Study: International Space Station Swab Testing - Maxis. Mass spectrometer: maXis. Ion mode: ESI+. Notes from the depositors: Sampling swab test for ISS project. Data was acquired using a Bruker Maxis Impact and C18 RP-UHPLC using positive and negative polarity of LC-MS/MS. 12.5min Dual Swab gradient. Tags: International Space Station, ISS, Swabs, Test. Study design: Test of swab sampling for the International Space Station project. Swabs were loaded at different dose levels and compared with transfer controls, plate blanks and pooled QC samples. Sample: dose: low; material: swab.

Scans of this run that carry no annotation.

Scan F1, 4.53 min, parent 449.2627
125.0995; 5 / 149.1007; 7 / 151.0802; 6 / 163.0798; 5 / 165.0961; 6
251.1342; 7 / 257.1108; 7 / 275.1242; 6 / 335.1937; 27 / 349.2077; 5
391.2205; 5 / 393.2367; 12 / 433.2688; 17 / 434.2699; 5 / 447.2127; 11
447.2487; 32 / 447.2926; 12 / 449.2636; 100

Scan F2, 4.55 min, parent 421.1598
105.0375; 4 / 145.1037; 3 / 147.0838; 3 / 149.0983; 4 / 157.0891; 3
161.0997; 3 / 163.0807; 4 / 179.0042; 3 / 197.0150; 2 / 229.0763; 2
261.1144; 4 / 295.0944; 5 / 305.1046; 3 / 313.1050; 3 / 335.1889; 7
418.2343; 2 / 419.2522; 39 / 421.1590; 100

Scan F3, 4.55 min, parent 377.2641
97.1041; 11 / 105.0368; 34 / 125.0996; 12 / 160.9955; 22 / 163.0789; 9
173.0544; 5 / 179.0067; 22 / 191.0651; 8 / 197.0177; 25 / 209.0779; 5
215.0284; 22 / 217.1497; 22 / 258.1080; 100 / 259.1098; 9 / 277.0836; 8
295.0934; 24 / 313.1057; 21 / 359.2512; 5

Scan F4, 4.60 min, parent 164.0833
77.0418; 21 / 95.0524; 10 / 105.0369; 100 / 106.0401; 8

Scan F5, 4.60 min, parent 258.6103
105.0368; 100 / 106.0404; 10 / 112.9938; 5 / 115.0088; 4 / 147.9876; 4
160.9955; 46 / 162.0005; 5 / 163.0798; 22 / 165.9977; 5 / 179.0063; 51
180.0107; 4 / 184.0105; 6 / 193.0222; 4 / 197.0178; 54 / 211.0333; 4
215.0292; 47 / 216.0307; 5

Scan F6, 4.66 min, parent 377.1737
105.0369; 35 / 145.0745; 10 / 160.9962; 54 / 173.0542; 10 / 179.0072; 62
180.0116; 6 / 191.0646; 17 / 197.0185; 69 / 197.0890; 28 / 206.0946; 14
209.0753; 11 / 215.0294; 63 / 258.1092; 100 / 259.1116; 7 / 277.0836; 33
295.0947; 66 / 296.0978; 11 / 313.1061; 29

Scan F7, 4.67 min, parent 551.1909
160.9960; 24 / 179.0074; 39 / 197.0178; 42 / 215.0297; 43 / 255.0625; 9
277.0838; 35 / 295.0947; 100 / 296.0986; 11 / 313.0612; 41 / 313.1064; 83
314.1095; 13 / 315.0582; 14 / 315.1665; 13 / 331.0724; 94 / 332.0767; 12
333.0710; 25 / 515.2104; 17 / 549.3241; 12

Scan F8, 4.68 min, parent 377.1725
105.0368; 50 / 145.0737; 11 / 160.9958; 73 / 173.0536; 15 / 179.0067; 76
180.0107; 7 / 191.0637; 22 / 197.0177; 90 / 197.0889; 27 / 206.0932; 12
209.0741; 14 / 215.0287; 84 / 216.0317; 8 / 258.1081; 100 / 277.0825; 39
295.0940; 79 / 296.0964; 13 / 313.1045; 33

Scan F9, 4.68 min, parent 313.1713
81.0735; 5 / 93.0731; 6 / 95.0510; 5 / 95.0895; 7 / 105.0375; 53
106.0403; 5 / 107.0882; 9 / 121.1066; 5 / 125.0995; 6 / 133.1033; 7
145.1055; 7 / 149.0642; 100 / 150.0684; 6 / 160.9947; 8 / 179.0077; 8
197.0172; 13 / 215.0297; 11 / 313.1706; 46

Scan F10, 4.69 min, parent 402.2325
81.0728; 7 / 83.0892; 12 / 97.1043; 48 / 107.0896; 18 / 111.0836; 4
125.0996; 100 / 135.0848; 10 / 143.1108; 15 / 153.0953; 19 / 171.1065; 62
172.1117; 5 / 189.1178; 43 / 217.1502; 63 / 218.1520; 5 / 227.1348; 37
245.1450; 61 / 369.2371; 9 / 387.2509; 15

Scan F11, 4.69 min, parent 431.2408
97.1047; 31 / 105.0367; 24 / 107.0880; 15 / 123.0835; 53 / 125.0998; 46
151.0809; 18 / 153.0942; 19 / 163.0798; 26 / 171.1068; 28 / 189.1184; 16
227.1335; 100 / 228.1389; 19 / 245.1448; 42 / 319.1599; 17 / 335.1920; 11
377.2420; 18 / 413.2286; 13 / 428.2440; 24

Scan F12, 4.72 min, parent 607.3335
229.0802; 5 / 247.0924; 6 / 261.1165; 15 / 269.1140; 6 / 287.1251; 8
351.1933; 13 / 365.1473; 5 / 366.1512; 7 / 367.2188; 9 / 369.2061; 76
370.2083; 11 / 371.1993; 4 / 387.2164; 100 / 388.2184; 22 / 605.3157; 6
607.3292; 9

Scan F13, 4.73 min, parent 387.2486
79.0565; 18 / 81.0722; 11 / 83.0892; 21 / 97.1040; 76 / 98.1068; 9
107.0883; 25 / 125.0995; 100 / 135.0844; 14 / 143.1114; 10 / 153.0959; 22
171.1061; 47 / 189.1176; 30 / 227.0648; 12 / 227.1345; 14 / 245.0767; 12
263.0858; 12 / 301.1086; 9 / 387.2464; 22

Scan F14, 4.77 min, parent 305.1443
95.0903; 10 / 105.0361; 18 / 105.0731; 9 / 119.0906; 10 / 131.0915; 11
135.0835; 16 / 160.9939; 10 / 165.1336; 13 / 179.0063; 23 / 183.1043; 20
191.0641; 10 / 197.0173; 18 / 215.0282; 18 / 219.0953; 9 / 229.0821; 10
237.1068; 21 / 247.0941; 10 / 305.1441; 100

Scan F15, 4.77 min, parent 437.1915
291.2017; 5 / 377.1686; 9 / 417.2722; 10 / 435.1740; 32 / 435.2840; 100

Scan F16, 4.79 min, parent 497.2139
175.1165; 4 / 259.1004; 6 / 261.1165; 100 / 262.1198; 11 / 377.1677; 8
437.1898; 11 / 497.2138; 11

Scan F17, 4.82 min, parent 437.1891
131.0897; 4 / 133.1038; 5 / 175.1164; 19 / 235.1389; 32 / 236.1418; 5
317.1437; 8 / 377.1670; 23 / 378.1701; 6 / 435.1736; 100 / 435.2472; 14
435.2820; 23 / 437.1835; 11

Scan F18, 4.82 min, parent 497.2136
117.0729; 8 / 133.1042; 4 / 175.1157; 11 / 257.1218; 6 / 259.1008; 80
260.1043; 11 / 261.1164; 100 / 262.1202; 11 / 317.1447; 11 / 377.1672; 19
378.1703; 5 / 437.1893; 27 / 438.1928; 7 / 497.2126; 24

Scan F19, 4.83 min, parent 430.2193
83.0889; 5 / 97.1041; 25 / 107.0891; 11 / 125.0992; 72 / 135.0829; 10
143.1106; 6 / 149.0636; 20 / 153.0943; 8 / 171.1058; 59 / 175.1163; 9
189.1170; 41 / 227.1337; 100 / 228.1360; 6 / 235.1380; 16 / 245.1446; 96
246.1485; 5 / 397.2321; 11 / 415.2434; 16

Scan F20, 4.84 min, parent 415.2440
79.0571; 5 / 81.0728; 4 / 83.0882; 21 / 97.1040; 68 / 98.1071; 5
107.0883; 23 / 117.0736; 5 / 125.0993; 100 / 126.1041; 7 / 135.0835; 12
143.1108; 6 / 149.0634; 19 / 153.0953; 10 / 171.1059; 47 / 172.1082; 6
189.1172; 30 / 227.1340; 31 / 415.2432; 26

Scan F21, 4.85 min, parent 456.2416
97.1054; 9 / 107.0884; 6 / 125.0994; 27 / 153.0968; 5 / 171.1063; 24
189.1176; 16 / 211.0990; 100 / 212.1008; 7 / 213.1036; 4 / 245.1441; 42
246.1476; 4 / 261.1130; 5 / 267.1274; 88 / 268.1283; 9 / 285.1340; 6
383.1725; 5 / 453.2875; 7 / 456.2398; 93

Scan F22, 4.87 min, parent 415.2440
81.0733; 10 / 83.0878; 24 / 93.0734; 12 / 97.1038; 60 / 107.0885; 32
117.0733; 9 / 125.0995; 100 / 131.0889; 9 / 133.1045; 11 / 135.0837; 22
149.0629; 28 / 153.0956; 17 / 167.1120; 11 / 171.1057; 42 / 189.1158; 21
227.1322; 27 / 235.1360; 10 / 371.2473; 9

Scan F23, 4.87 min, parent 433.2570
83.0882; 11 / 97.1041; 34 / 107.0876; 16 / 125.0992; 77 / 135.0841; 9
143.1104; 8 / 153.0954; 10 / 171.1060; 65 / 175.1150; 7 / 189.1180; 39
227.1332; 100 / 228.1368; 18 / 245.1446; 82 / 246.1464; 8 / 397.2303; 12
415.2438; 13 / 431.2188; 8 / 431.2526; 13

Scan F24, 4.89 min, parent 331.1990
145.0692; 10 / 149.0639; 10 / 157.0687; 7 / 157.1046; 4 / 159.0838; 4
160.0915; 4 / 161.1003; 7 / 171.0842; 15 / 188.0871; 6 / 203.1115; 100
204.1142; 14 / 215.1111; 14 / 227.1486; 7 / 229.1290; 8 / 267.1823; 6
285.1928; 4 / 331.1982; 25

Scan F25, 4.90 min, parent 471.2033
125.0982; 8 / 209.0527; 13 / 213.1165; 10 / 227.0652; 52 / 227.1330; 16
233.0840; 26 / 245.0755; 76 / 245.1446; 10 / 246.0802; 11 / 259.0955; 10
261.1164; 100 / 262.1195; 17 / 263.0868; 79 / 283.0929; 27 / 301.1033; 74
302.1087; 10 / 319.1153; 34 / 471.2025; 86

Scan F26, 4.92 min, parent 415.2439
79.0568; 5 / 81.0726; 6 / 83.0884; 18 / 97.1038; 67 / 98.1071; 5
107.0886; 29 / 125.0993; 100 / 126.1028; 9 / 135.0836; 13 / 143.1104; 5
153.0951; 7 / 171.1057; 47 / 172.1089; 5 / 189.1166; 24 / 227.1336; 37
228.1358; 5 / 415.2408; 23

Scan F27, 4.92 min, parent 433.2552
83.0881; 7 / 97.1040; 25 / 107.0885; 10 / 125.0992; 58 / 126.1027; 4
135.0837; 6 / 153.0952; 9 / 171.1057; 45 / 189.1167; 30 / 227.1331; 100
228.1369; 14 / 245.1440; 48 / 246.1479; 6 / 397.2328; 9 / 415.2436; 17

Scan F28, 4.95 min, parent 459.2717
97.1037; 31 / 99.0463; 10 / 107.0880; 15 / 119.0874; 11 / 125.0992; 38
126.1022; 11 / 135.0834; 11 / 149.1001; 11 / 171.1058; 17 / 197.1223; 13
215.1329; 100 / 216.1361; 17 / 227.1344; 16 / 233.0842; 10 / 251.1310; 10
261.1151; 19 / 456.2418; 70 / 457.2376; 32

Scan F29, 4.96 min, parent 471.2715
133.1049; 4 / 175.1160; 6 / 181.1264; 6 / 209.0531; 4 / 227.0639; 16
227.1357; 6 / 233.0836; 22 / 245.0753; 16 / 261.1171; 100 / 262.1183; 13
263.0877; 14 / 283.0943; 6 / 301.1050; 15 / 319.1127; 5 / 468.2390; 7
469.2354; 5 / 469.2769; 4

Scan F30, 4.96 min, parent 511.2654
153.0962; 7 / 163.1165; 6 / 165.0924; 6 / 171.1059; 5 / 189.0998; 5
205.1258; 4 / 209.1230; 5 / 233.0825; 5 / 245.0741; 4 / 261.1139; 8
267.1290; 22 / 323.1541; 6 / 391.1453; 8 / 508.2671; 5 / 508.3135; 9
508.3526; 10 / 509.2873; 23 / 511.2647; 100

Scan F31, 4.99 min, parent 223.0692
73.0491; 7 / 91.0574; 6 / 107.0880; 5 / 151.0298; 5 / 191.0048; 74
192.0074; 15 / 193.0039; 9 / 194.9983; 5 / 207.0365; 78 / 208.0373; 10
209.0169; 100 / 210.0156; 12 / 211.0128; 9

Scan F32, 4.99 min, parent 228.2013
67.0578; 19 / 79.0577; 18 / 81.0721; 47 / 83.0886; 13 / 91.0561; 21
93.0725; 18 / 95.0522; 58 / 95.0880; 100 / 96.0912; 20 / 97.1060; 14
105.0370; 43 / 107.0873; 19 / 109.1036; 29 / 111.0813; 10 / 149.0638; 40
151.1149; 74 / 173.0998; 11 / 175.1530; 17

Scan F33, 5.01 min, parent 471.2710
111.0473; 7 / 125.0990; 18 / 135.1205; 8 / 149.1003; 6 / 153.1298; 15
163.1163; 18 / 171.1062; 15 / 181.1258; 20 / 191.1118; 12 / 209.1240; 9
227.1333; 23 / 233.0849; 25 / 249.1510; 9 / 261.1162; 100 / 262.1202; 17
283.1592; 8 / 469.2495; 8 / 471.2676; 12

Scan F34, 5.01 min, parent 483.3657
97.0693; 9 / 107.0888; 12 / 133.1053; 10 / 149.0999; 9 / 153.0960; 8
159.1200; 9 / 161.1006; 9 / 167.1112; 9 / 195.1064; 9 / 227.1310; 9
249.1512; 39 / 259.0961; 8 / 261.1158; 100 / 262.1201; 10 / 275.1306; 10
480.2764; 10 / 481.2497; 21 / 481.2929; 18

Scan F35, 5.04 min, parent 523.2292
117.0726; 16 / 131.0879; 7 / 143.0887; 10 / 159.1203; 11 / 201.1314; 23
223.1128; 9 / 261.1145; 9 / 283.1391; 11 / 343.1592; 16 / 403.1835; 39
404.1855; 11 / 463.2055; 86 / 464.2075; 21 / 520.3369; 11 / 521.2887; 22
521.3238; 37 / 521.3550; 36 / 523.2294; 100

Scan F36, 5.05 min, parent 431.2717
81.0735; 1 / 93.0724; 1 / 119.0873; 1 / 125.0993; 4 / 149.0984; 2
167.1106; 1 / 171.1079; 2 / 209.1211; 1 / 227.1323; 4 / 233.0821; 1
245.1432; 1 / 277.1496; 2 / 333.2141; 1 / 371.2431; 2 / 415.2489; 2
429.1992; 2 / 429.2399; 4 / 431.2716; 100

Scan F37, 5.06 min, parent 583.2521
117.0725; 5 / 143.0890; 23 / 159.1208; 8 / 183.1217; 6 / 201.1319; 33
223.1141; 6 / 261.1556; 5 / 283.1377; 11 / 343.1598; 14 / 403.1825; 32
404.1859; 7 / 463.2060; 50 / 464.2089; 14 / 523.2281; 85 / 524.2322; 23
580.3682; 5 / 581.3782; 6 / 583.2512; 100

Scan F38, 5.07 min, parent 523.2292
117.0725; 16 / 135.0843; 7 / 143.0895; 22 / 157.1059; 10 / 159.1220; 7
183.1220; 9 / 201.1321; 22 / 261.1143; 9 / 283.1359; 10 / 343.1585; 17
403.1826; 36 / 404.1870; 9 / 463.2059; 91 / 464.2103; 20 / 520.3132; 20
521.2899; 24 / 521.3554; 62 / 523.2276; 100

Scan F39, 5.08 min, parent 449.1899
97.1036; 2 / 125.0992; 5 / 139.1151; 3 / 171.1058; 2 / 185.1215; 2
189.1149; 2 / 193.1241; 2 / 203.1318; 2 / 227.1319; 4 / 233.0823; 3
241.1482; 4 / 245.1446; 4 / 259.1602; 4 / 333.1027; 31 / 334.1068; 5
351.2209; 2 / 447.2484; 5 / 449.1892; 100

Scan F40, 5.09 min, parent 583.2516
143.0897; 22 / 159.1207; 8 / 183.1210; 6 / 201.1325; 30 / 202.1352; 5
261.1175; 6 / 261.1537; 5 / 283.1377; 10 / 343.1595; 17 / 403.1823; 26
404.1882; 8 / 463.2053; 52 / 464.2100; 13 / 523.2284; 86 / 524.2310; 22
525.2362; 6 / 581.3757; 5 / 583.2510; 100

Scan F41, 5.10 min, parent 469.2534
107.0891; 5 / 125.1007; 6 / 133.1029; 5 / 135.0848; 5 / 163.1137; 5
171.1051; 5 / 209.1241; 4 / 211.0997; 5 / 225.1159; 9 / 227.1341; 4
233.0833; 27 / 261.1165; 100 / 262.1175; 13 / 267.1261; 5 / 466.2626; 8
467.2378; 13 / 467.2740; 12 / 469.2538; 42

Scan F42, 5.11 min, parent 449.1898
123.0833; 2 / 125.0994; 5 / 139.1139; 2 / 171.1052; 3 / 191.1097; 3
193.1239; 3 / 227.1340; 2 / 229.0738; 11 / 233.0833; 5 / 245.1431; 4
259.1601; 2 / 331.1638; 3 / 333.1045; 15 / 334.1044; 2 / 351.2203; 3
447.2472; 12 / 447.2824; 10 / 449.1892; 100

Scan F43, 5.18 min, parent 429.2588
93.0735; 16 / 97.1036; 15 / 105.0366; 34 / 107.0880; 20 / 109.1047; 17
121.1039; 16 / 125.1000; 15 / 133.1027; 17 / 139.1147; 18 / 149.0626; 31
151.1136; 16 / 163.0795; 73 / 163.1162; 14 / 164.0831; 15 / 167.1101; 17
171.1083; 14 / 183.1057; 13 / 429.2548; 100

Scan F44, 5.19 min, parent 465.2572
105.0358; 17 / 119.0892; 6 / 129.0556; 6 / 145.1030; 6 / 149.0262; 35
149.0632; 89 / 150.0674; 9 / 157.1046; 6 / 163.1142; 8 / 193.0915; 9
233.0838; 28 / 277.0748; 19 / 290.2179; 14 / 291.2209; 6 / 347.1184; 10
381.1031; 14 / 463.2778; 39 / 465.2574; 100

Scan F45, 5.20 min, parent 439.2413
93.0740; 7 / 119.0894; 8 / 133.1053; 8 / 137.1000; 6 / 147.0835; 6
149.0625; 10 / 153.0961; 10 / 163.0800; 6 / 163.1171; 6 / 177.1301; 6
195.1060; 6 / 211.0975; 5 / 221.1213; 6 / 233.0841; 9 / 267.1240; 5
436.2859; 100 / 437.2877; 28 / 439.2396; 84

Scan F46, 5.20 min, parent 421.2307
107.0901; 5 / 109.1027; 5 / 123.0836; 6 / 125.1001; 7 / 133.1037; 4
135.0840; 5 / 149.0629; 6 / 167.1121; 4 / 179.0056; 4 / 211.0994; 6
227.1338; 5 / 233.1215; 19 / 261.1164; 5 / 361.2427; 7 / 419.2517; 100
421.2314; 25

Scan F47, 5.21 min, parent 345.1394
81.0733; 6 / 95.0891; 6 / 105.0355; 41 / 107.0876; 10 / 109.0666; 7
109.1064; 7 / 123.0107; 7 / 123.0823; 10 / 135.1195; 7 / 160.9947; 7
163.0788; 35 / 197.0140; 7 / 227.0667; 9 / 240.2378; 100 / 241.2406; 29
245.0703; 7 / 343.1934; 6 / 345.1437; 12

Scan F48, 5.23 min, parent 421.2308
107.0885; 6 / 211.0977; 13 / 233.1203; 31 / 361.2424; 9 / 419.2497; 100
421.2302; 25

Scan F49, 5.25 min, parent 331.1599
105.0364; 29 / 119.0880; 5 / 121.0312; 42 / 121.1026; 5 / 149.0632; 100
150.0675; 10 / 165.0583; 82 / 166.0627; 8 / 175.1173; 4 / 331.1610; 15

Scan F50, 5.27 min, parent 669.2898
169.1043; 12 / 209.1368; 5 / 227.1473; 24 / 287.1720; 7 / 309.1520; 6
337.1126; 10 / 347.1940; 6 / 353.1081; 10 / 369.1762; 7 / 429.1990; 14
489.2220; 21 / 490.2259; 5 / 549.2440; 40 / 550.2503; 12 / 609.2682; 81
610.2713; 26 / 611.2753; 7 / 669.2900; 100

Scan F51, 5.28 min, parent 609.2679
143.0891; 12 / 169.1029; 6 / 209.1359; 5 / 227.1478; 29 / 228.1530; 6
309.1534; 12 / 369.1756; 12 / 423.2119; 5 / 429.1992; 15 / 430.2014; 4
489.2220; 39 / 490.2256; 8 / 549.2446; 73 / 550.2465; 24 / 551.2564; 5
606.3533; 4 / 607.3563; 9 / 609.2676; 100

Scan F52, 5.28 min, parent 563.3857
125.0637; 2 / 125.0985; 2 / 143.0746; 1 / 157.0901; 2 / 171.1058; 2
189.1184; 1 / 199.1013; 2 / 201.1309; 1 / 213.1165; 6 / 227.1337; 4
261.1137; 2 / 353.1076; 1 / 373.1936; 2 / 383.2178; 1 / 387.2107; 2
401.2252; 2 / 561.3528; 9 / 563.3898; 100

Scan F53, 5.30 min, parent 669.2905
169.1047; 15 / 209.1389; 3 / 227.1481; 27 / 228.1521; 5 / 287.1708; 6
309.1534; 4 / 353.2022; 5 / 369.1769; 8 / 429.1995; 12 / 489.2223; 23
490.2261; 5 / 549.2448; 41 / 550.2470; 11 / 551.2489; 3 / 609.2676; 71
610.2707; 24 / 611.2737; 5 / 669.2897; 100

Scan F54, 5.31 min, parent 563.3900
125.0630; 1 / 125.0990; 1 / 139.0786; 1 / 171.1063; 1 / 201.1337; 1
213.1193; 1 / 227.1337; 3 / 233.0840; 1 / 245.1428; 1 / 261.1164; 1
353.2035; 1 / 385.3187; 1 / 447.2807; 1 / 505.3221; 1 / 560.3400; 1
561.3549; 5 / 563.3902; 100

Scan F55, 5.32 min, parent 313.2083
81.0725; 5 / 93.0726; 6 / 95.0884; 10 / 105.0363; 42 / 107.0881; 11
119.0886; 5 / 123.0834; 8 / 125.0991; 7 / 127.1142; 5 / 135.1179; 6
137.0977; 5 / 149.0630; 100 / 150.0680; 6 / 151.1151; 7 / 153.0950; 7
167.1119; 5 / 179.0043; 8 / 215.0273; 5

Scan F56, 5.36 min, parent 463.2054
95.0881; 1 / 233.0829; 4 / 261.1153; 1 / 271.1187; 1 / 347.1179; 22
348.1215; 5 / 362.2795; 2 / 461.2735; 4 / 463.2047; 100

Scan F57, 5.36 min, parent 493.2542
125.0986; 4 / 127.0803; 4 / 131.0902; 4 / 133.1028; 4 / 157.1012; 4
161.1002; 5 / 163.0775; 4 / 163.1159; 4 / 233.0839; 4 / 245.1513; 4
249.1180; 7 / 251.1311; 5 / 261.1156; 5 / 375.2278; 4 / 433.2617; 4
490.3041; 13 / 491.3076; 45 / 493.2523; 100

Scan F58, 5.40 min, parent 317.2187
95.0882; 8 / 105.0360; 54 / 107.0885; 5 / 121.1067; 6 / 145.1016; 5
149.0628; 100 / 149.0987; 10 / 150.0670; 15 / 159.1197; 9 / 163.1153; 6
197.1369; 11 / 199.1538; 7 / 215.1476; 9 / 243.2175; 6 / 253.2000; 7
255.2162; 5 / 271.2103; 10 / 317.2187; 16

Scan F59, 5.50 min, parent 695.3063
169.1053; 5 / 253.1642; 22 / 254.1689; 5 / 335.1719; 3 / 351.2213; 3
385.1962; 3 / 395.1940; 5 / 455.2140; 6 / 515.2372; 12 / 516.2427; 4
575.2595; 23 / 576.2590; 6 / 635.2810; 56 / 636.2835; 20 / 637.2881; 4
693.3651; 4 / 693.4368; 3 / 695.3049; 100

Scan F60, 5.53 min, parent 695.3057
131.0877; 4 / 169.1034; 8 / 184.0764; 5 / 227.1335; 5 / 253.1650; 24
254.1679; 5 / 395.1924; 6 / 455.2138; 10 / 515.2361; 10 / 516.2429; 4
575.2615; 23 / 576.2607; 6 / 635.2835; 46 / 636.2885; 15 / 637.2867; 6
693.3556; 6 / 693.3951; 7 / 695.3046; 100
